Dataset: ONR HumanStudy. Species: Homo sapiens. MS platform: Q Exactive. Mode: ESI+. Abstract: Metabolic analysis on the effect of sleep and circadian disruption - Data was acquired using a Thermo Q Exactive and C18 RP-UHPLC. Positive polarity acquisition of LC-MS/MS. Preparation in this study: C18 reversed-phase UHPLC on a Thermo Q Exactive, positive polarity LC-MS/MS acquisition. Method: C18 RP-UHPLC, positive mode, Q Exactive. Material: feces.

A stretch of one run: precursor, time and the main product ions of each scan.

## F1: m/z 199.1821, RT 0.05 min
mz 55.9348 intens 158
mz 70.9580 intens 62
mz 74.0966 intens 169
mz 88.9683 intens 254
mz 90.9477 intens 64
mz 100.0757 intens 71
mz 106.9791 intens 50
mz 107.9504 intens 106
mz 125.9610 intens 146
mz 128.9507 intens 1000
mz 135.9454 intens 388
mz 146.9613 intens 806
mz 153.9558 intens 268
mz 155.9746 intens 99
mz 158.9611 intens 389
mz 169.0494 intens 53
mz 176.9692 intens 59
mz 176.9831 intens 284
mz 177.9563 intens 84
mz 194.9434 intens 110
mz 194.9911 intens 63
mz 199.1804 intens 79

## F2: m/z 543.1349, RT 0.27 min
mz 104.1070 intens 197
mz 112.8958 intens 773
mz 114.8930 intens 305
mz 174.8979 intens 91
mz 180.9042 intens 132
mz 185.9628 intens 88
mz 192.0173 intens 77
mz 194.9226 intens 75
mz 196.8782 intens 290
mz 200.9570 intens 71
mz 200.9776 intens 119
mz 201.9339 intens 604
mz 203.0551 intens 70
mz 210.8965 intens 117
mz 212.8529 intens 162
mz 229.9840 intens 81
mz 280.0963 intens 91
mz 365.1051 intens 239
mz 381.0787 intens 161
mz 485.3019 intens 173
mz 486.3150 intens 83
mz 543.1329 intens 1000

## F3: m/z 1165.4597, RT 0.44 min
mz 59.0495 intens 25
mz 81.0335 intens 26
mz 85.0284 intens 312
mz 97.0284 intens 537
mz 98.0316 intens 27
mz 99.0440 intens 22
mz 113.0597 intens 140
mz 117.0546 intens 38
mz 127.0390 intens 118
mz 127.0754 intens 34
mz 143.0703 intens 1000
mz 144.0737 intens 81
mz 145.0495 intens 124
mz 155.0703 intens 48
mz 163.0598 intens 28
mz 173.0810 intens 32
mz 185.0809 intens 125
mz 203.0914 intens 309
mz 204.0956 intens 25
mz 221.1018 intens 173
mz 325.1120 intens 34
mz 447.3473 intens 32

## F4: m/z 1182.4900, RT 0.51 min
mz 59.0499 intens 23
mz 81.0343 intens 32
mz 85.0284 intens 241
mz 97.0283 intens 499
mz 98.0326 intens 22
mz 99.0449 intens 35
mz 113.0596 intens 48
mz 117.0559 intens 31
mz 127.0390 intens 75
mz 127.0769 intens 27
mz 143.0703 intens 1000
mz 144.0738 intens 77
mz 145.0495 intens 78
mz 155.0721 intens 24
mz 163.0619 intens 20
mz 173.0829 intens 25
mz 185.0805 intens 102
mz 203.0914 intens 235
mz 204.0966 intens 21
mz 221.1016 intens 141
mz 325.1175 intens 28
mz 447.3553 intens 33

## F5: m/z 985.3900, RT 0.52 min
mz 59.0499 intens 42
mz 69.0340 intens 25
mz 81.0342 intens 34
mz 85.0284 intens 347
mz 87.0445 intens 24
mz 97.0284 intens 666
mz 98.0327 intens 29
mz 99.0449 intens 32
mz 103.0399 intens 41
mz 113.0595 intens 150
mz 117.0544 intens 48
mz 127.0389 intens 116
mz 127.0766 intens 38
mz 143.0703 intens 1000
mz 144.0739 intens 77
mz 145.0495 intens 88
mz 155.0704 intens 45
mz 173.0832 intens 41
mz 185.0806 intens 164
mz 203.0914 intens 292
mz 221.1020 intens 132
mz 447.3549 intens 33

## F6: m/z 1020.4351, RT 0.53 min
mz 59.0500 intens 36
mz 81.0343 intens 32
mz 85.0284 intens 288
mz 87.0449 intens 32
mz 97.0284 intens 549
mz 101.0604 intens 26
mz 109.0295 intens 28
mz 111.0450 intens 42
mz 113.0596 intens 115
mz 117.0544 intens 48
mz 127.0389 intens 106
mz 127.0770 intens 30
mz 143.0703 intens 1000
mz 144.0737 intens 62
mz 145.0497 intens 65
mz 155.0723 intens 67
mz 185.0807 intens 147
mz 203.0915 intens 286
mz 204.0966 intens 28
mz 221.1017 intens 159
mz 279.1482 intens 30
mz 447.3546 intens 37

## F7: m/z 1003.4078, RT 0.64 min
mz 59.0499 intens 45
mz 81.0341 intens 32
mz 85.0283 intens 393
mz 87.0448 intens 40
mz 97.0283 intens 473
mz 99.0448 intens 35
mz 101.0596 intens 109
mz 109.0294 intens 27
mz 111.0440 intens 56
mz 113.0595 intens 96
mz 117.0558 intens 32
mz 127.0388 intens 109
mz 143.0702 intens 1000
mz 144.0736 intens 81
mz 145.0494 intens 97
mz 155.0718 intens 38
mz 161.0805 intens 87
mz 185.0808 intens 151
mz 203.0914 intens 206
mz 221.1017 intens 90
mz 279.1472 intens 28
mz 447.3559 intens 38

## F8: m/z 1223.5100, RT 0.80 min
mz 59.0498 intens 26
mz 85.0283 intens 283
mz 87.0446 intens 23
mz 97.0283 intens 491
mz 101.0602 intens 34
mz 113.0595 intens 206
mz 127.0402 intens 96
mz 143.0702 intens 1000
mz 144.0745 intens 42
mz 145.0513 intens 79
mz 155.0714 intens 38
mz 173.0823 intens 24
mz 185.0807 intens 203
mz 203.0913 intens 261
mz 221.1027 intens 166
mz 279.1454 intens 27
mz 406.9290 intens 20
mz 466.1391 intens 25
mz 810.7006 intens 25
mz 1012.9864 intens 23
mz 1043.5034 intens 21
mz 1053.5800 intens 33

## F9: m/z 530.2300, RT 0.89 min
mz 70.0657 intens 39
mz 84.0811 intens 27
mz 97.0285 intens 23
mz 130.0875 intens 23
mz 137.0598 intens 896
mz 138.0644 intens 44
mz 167.0701 intens 1000
mz 168.0755 intens 114
mz 180.2237 intens 20
mz 235.8989 intens 22
mz 283.0993 intens 29
mz 291.1167 intens 21
mz 303.1259 intens 88
mz 304.1278 intens 30
mz 315.1268 intens 45
mz 333.1349 intens 24
mz 447.3543 intens 34
mz 482.8115 intens 25

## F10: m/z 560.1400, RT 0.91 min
mz 70.0656 intens 22
mz 86.0974 intens 21
mz 97.0288 intens 25
mz 123.0452 intens 73
mz 139.0406 intens 80
mz 151.0389 intens 270
mz 152.0437 intens 23
mz 155.0713 intens 31
mz 167.0700 intens 409
mz 168.0748 intens 26
mz 193.0525 intens 23
mz 285.0782 intens 31
mz 303.0853 intens 1000
mz 304.0881 intens 206
mz 345.1388 intens 65

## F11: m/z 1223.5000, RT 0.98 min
mz 59.0499 intens 28
mz 85.0284 intens 289
mz 97.0283 intens 518
mz 98.0324 intens 50
mz 99.0445 intens 36
mz 111.0450 intens 44
mz 113.0597 intens 160
mz 117.0554 intens 25
mz 127.0392 intens 93
mz 143.0703 intens 1000
mz 144.0754 intens 68
mz 145.0515 intens 68
mz 155.0720 intens 65
mz 173.0821 intens 20
mz 185.0808 intens 157
mz 203.0914 intens 276
mz 221.1021 intens 137

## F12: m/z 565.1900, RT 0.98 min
mz 84.0811 intens 93
mz 99.0444 intens 59
mz 142.9495 intens 96
mz 185.0443 intens 59
mz 205.0466 intens 476
mz 303.0916 intens 66
mz 352.4235 intens 75
mz 356.7055 intens 64
mz 388.3102 intens 76
mz 403.1441 intens 254
mz 565.1860 intens 1000

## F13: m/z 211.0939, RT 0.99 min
mz 84.0809 intens 651
mz 93.0706 intens 387
mz 95.0499 intens 375
mz 96.0452 intens 400
mz 99.0440 intens 408
mz 121.0663 intens 394
mz 125.0599 intens 406
mz 126.0548 intens 545
mz 133.1009 intens 553
mz 135.0805 intens 462
mz 149.0597 intens 498
mz 149.0963 intens 628
mz 151.0391 intens 619
mz 153.0565 intens 407
mz 158.1145 intens 377
mz 166.0514 intens 345
mz 167.0722 intens 639
mz 188.9265 intens 386
mz 193.1250 intens 367
mz 193.9301 intens 458
mz 195.0680 intens 374
mz 211.0973 intens 1000

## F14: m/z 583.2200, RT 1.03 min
mz 72.0134 intens 32
mz 73.0288 intens 35
mz 85.0288 intens 34
mz 97.0291 intens 114
mz 101.9393 intens 31
mz 107.0775 intens 32
mz 123.0452 intens 139
mz 139.0405 intens 201
mz 143.0716 intens 49
mz 147.0453 intens 38
mz 149.0755 intens 32
mz 151.0408 intens 223
mz 163.0411 intens 37
mz 165.0561 intens 44
mz 181.0521 intens 44
mz 227.1091 intens 36
mz 278.1056 intens 37
mz 303.0849 intens 1000
mz 304.0886 intens 377
mz 305.0959 intens 69
mz 403.1652 intens 39
mz 583.2172 intens 371

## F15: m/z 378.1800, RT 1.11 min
mz 70.0659 intens 35
mz 84.0807 intens 53
mz 85.0291 intens 45
mz 86.0967 intens 23
mz 116.0718 intens 38
mz 121.0650 intens 54
mz 123.0455 intens 47
mz 137.0615 intens 41
mz 140.0467 intens 90
mz 155.0703 intens 105
mz 181.0638 intens 39
mz 181.0858 intens 1000
mz 182.0896 intens 131
mz 199.0600 intens 169
mz 199.0965 intens 513
mz 200.0997 intens 78
mz 278.1136 intens 25

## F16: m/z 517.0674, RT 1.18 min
mz 70.0659 intens 29
mz 86.0965 intens 88
mz 123.0451 intens 28
mz 139.0399 intens 27
mz 223.9789 intens 25
mz 237.9594 intens 53
mz 264.9789 intens 107
mz 265.9867 intens 146
mz 277.9916 intens 79
mz 314.9995 intens 60
mz 316.0052 intens 63
mz 325.0042 intens 26
mz 334.0123 intens 86
mz 338.0121 intens 29
mz 343.9596 intens 50
mz 343.9973 intens 1000
mz 345.0016 intens 301
mz 346.0109 intens 26
mz 362.0155 intens 127
mz 363.0178 intens 48
mz 476.0413 intens 101
mz 494.0596 intens 49

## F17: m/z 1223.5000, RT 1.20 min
mz 59.0498 intens 32
mz 85.0284 intens 315
mz 97.0283 intens 459
mz 101.0608 intens 73
mz 113.0609 intens 127
mz 117.0555 intens 31
mz 127.0404 intens 102
mz 143.0703 intens 1000
mz 144.0748 intens 63
mz 145.0514 intens 85
mz 155.0707 intens 46
mz 173.0827 intens 26
mz 185.0809 intens 171
mz 203.0912 intens 250
mz 221.1017 intens 125
mz 279.1461 intens 27
mz 447.3492 intens 24
mz 493.7032 intens 21
mz 735.8868 intens 22

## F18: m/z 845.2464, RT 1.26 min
mz 85.0288 intens 22
mz 123.0441 intens 474
mz 124.0490 intens 34
mz 139.0390 intens 1000
mz 140.0444 intens 81
mz 143.0714 intens 28
mz 147.0444 intens 102
mz 151.0405 intens 28
mz 165.0545 intens 238
mz 207.0668 intens 43
mz 273.0771 intens 39
mz 291.0557 intens 37
mz 291.0853 intens 756
mz 292.0895 intens 125

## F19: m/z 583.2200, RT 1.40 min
mz 70.0657 intens 51
mz 85.0293 intens 38
mz 97.0290 intens 29
mz 111.0554 intens 28
mz 140.0683 intens 1000
mz 143.0720 intens 44
mz 164.8007 intens 27
mz 181.0509 intens 28
mz 223.0977 intens 217
mz 225.0764 intens 139
mz 383.0944 intens 392
mz 384.1029 intens 49
mz 403.1628 intens 51
mz 583.2194 intens 473

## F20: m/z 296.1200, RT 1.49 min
mz 84.0808 intens 33
mz 108.9953 intens 105
mz 136.0064 intens 294
mz 150.0776 intens 23
mz 152.0376 intens 86
mz 182.0117 intens 1000
mz 183.0151 intens 61
mz 184.0105 intens 26
mz 250.1098 intens 26
mz 296.1197 intens 42

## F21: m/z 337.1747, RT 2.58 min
mz 124.0757 intens 99
mz 136.0757 intens 97
mz 164.0703 intens 1000
mz 165.0739 intens 116
mz 166.0862 intens 31
mz 182.0811 intens 908
mz 183.0845 intens 109

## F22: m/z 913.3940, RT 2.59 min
mz 70.0659 intens 46
mz 86.0968 intens 20
mz 167.0724 intens 30
mz 204.0661 intens 137
mz 206.0458 intens 37
mz 335.1516 intens 32
mz 359.1570 intens 1000
mz 360.1604 intens 213
mz 361.1695 intens 28
mz 577.2236 intens 130
mz 578.2410 intens 41

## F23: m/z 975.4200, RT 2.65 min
mz 395.2037 intens 1000
mz 396.2073 intens 236
mz 397.2171 intens 23
mz 603.2042 intens 182
mz 604.2088 intens 61

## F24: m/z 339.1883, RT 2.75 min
mz 83.0855 intens 39
mz 84.0808 intens 23
mz 89.0597 intens 22
mz 99.0440 intens 24
mz 124.0757 intens 35
mz 126.0912 intens 73
mz 136.0757 intens 98
mz 137.0597 intens 27
mz 164.0704 intens 1000
mz 165.0740 intens 131
mz 180.1015 intens 23
mz 182.0811 intens 779
mz 183.0847 intens 119
mz 267.1559 intens 64

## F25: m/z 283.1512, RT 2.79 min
mz 71.0494 intens 80
mz 81.0699 intens 81
mz 84.0816 intens 80
mz 93.0698 intens 62
mz 95.0490 intens 98
mz 97.0646 intens 89
mz 99.0439 intens 92
mz 107.0502 intens 119
mz 107.0854 intens 89
mz 109.0660 intens 63
mz 109.1023 intens 63
mz 111.0816 intens 73
mz 121.1012 intens 73
mz 123.0806 intens 80
mz 125.0977 intens 77
mz 161.0956 intens 62
mz 163.1139 intens 119
mz 180.1046 intens 75
mz 181.1225 intens 73
mz 253.0852 intens 117
mz 265.1469 intens 68
mz 283.1506 intens 1000

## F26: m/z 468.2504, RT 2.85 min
mz 110.0711 intens 31
mz 120.0809 intens 22
mz 121.0283 intens 35
mz 156.0766 intens 43
mz 180.1017 intens 22
mz 271.1429 intens 37
mz 285.1585 intens 96
mz 343.1646 intens 177
mz 344.1724 intens 1000
mz 345.1758 intens 233
mz 346.1798 intens 20
mz 468.2493 intens 289

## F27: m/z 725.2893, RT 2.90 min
mz 70.0658 intens 48
mz 81.0341 intens 41
mz 123.0439 intens 97
mz 139.0387 intens 66
mz 147.0455 intens 43
mz 151.0389 intens 413
mz 166.0862 intens 408
mz 180.1017 intens 235
mz 181.0501 intens 67
mz 193.0521 intens 48
mz 291.1692 intens 94
mz 298.1059 intens 55
mz 303.0533 intens 48
mz 303.0852 intens 1000
mz 303.1743 intens 104
mz 304.0887 intens 210
mz 316.1171 intens 597
mz 317.1204 intens 146
mz 468.1653 intens 291
mz 469.1689 intens 95
mz 600.2065 intens 234
mz 601.2085 intens 94

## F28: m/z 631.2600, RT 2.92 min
mz 70.0653 intens 38
mz 81.0343 intens 28
mz 84.0815 intens 29
mz 86.0971 intens 32
mz 87.0439 intens 35
mz 89.0597 intens 138
mz 121.0649 intens 54
mz 133.0860 intens 59
mz 137.0600 intens 33
mz 140.0468 intens 33
mz 155.0701 intens 51
mz 166.0885 intens 27
mz 180.1020 intens 63
mz 181.0495 intens 1000
mz 182.0529 intens 105
mz 193.1250 intens 28
mz 199.0630 intens 47
mz 217.1223 intens 94
mz 235.1322 intens 99
mz 253.1427 intens 102
mz 343.1022 intens 46
mz 447.3553 intens 30

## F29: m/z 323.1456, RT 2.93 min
mz 81.0699 intens 391
mz 93.0699 intens 402
mz 95.0492 intens 430
mz 95.0856 intens 573
mz 97.0646 intens 442
mz 99.0440 intens 796
mz 109.0659 intens 612
mz 111.0804 intens 743
mz 119.0855 intens 402
mz 121.0646 intens 441
mz 121.1027 intens 384
mz 123.0818 intens 663
mz 125.0959 intens 529
mz 126.0929 intens 569
mz 135.0805 intens 462
mz 137.0599 intens 481
mz 137.0963 intens 397
mz 153.0914 intens 420
mz 165.0912 intens 442
mz 181.0496 intens 920
mz 207.0994 intens 783
mz 306.2057 intens 1000

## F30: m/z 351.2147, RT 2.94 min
mz 84.0815 intens 48
mz 99.0450 intens 91
mz 107.0855 intens 50
mz 109.0648 intens 63
mz 119.0868 intens 41
mz 123.0435 intens 47
mz 123.0818 intens 44
mz 124.0757 intens 47
mz 125.0961 intens 46
mz 135.0819 intens 43
mz 137.0598 intens 280
mz 148.0758 intens 61
mz 166.0860 intens 127
mz 167.0693 intens 72
mz 235.0936 intens 1000
mz 236.0970 intens 134
mz 251.1288 intens 49
mz 277.1040 intens 105
mz 293.1360 intens 173
mz 333.2089 intens 119
mz 334.2078 intens 44
mz 335.1812 intens 45
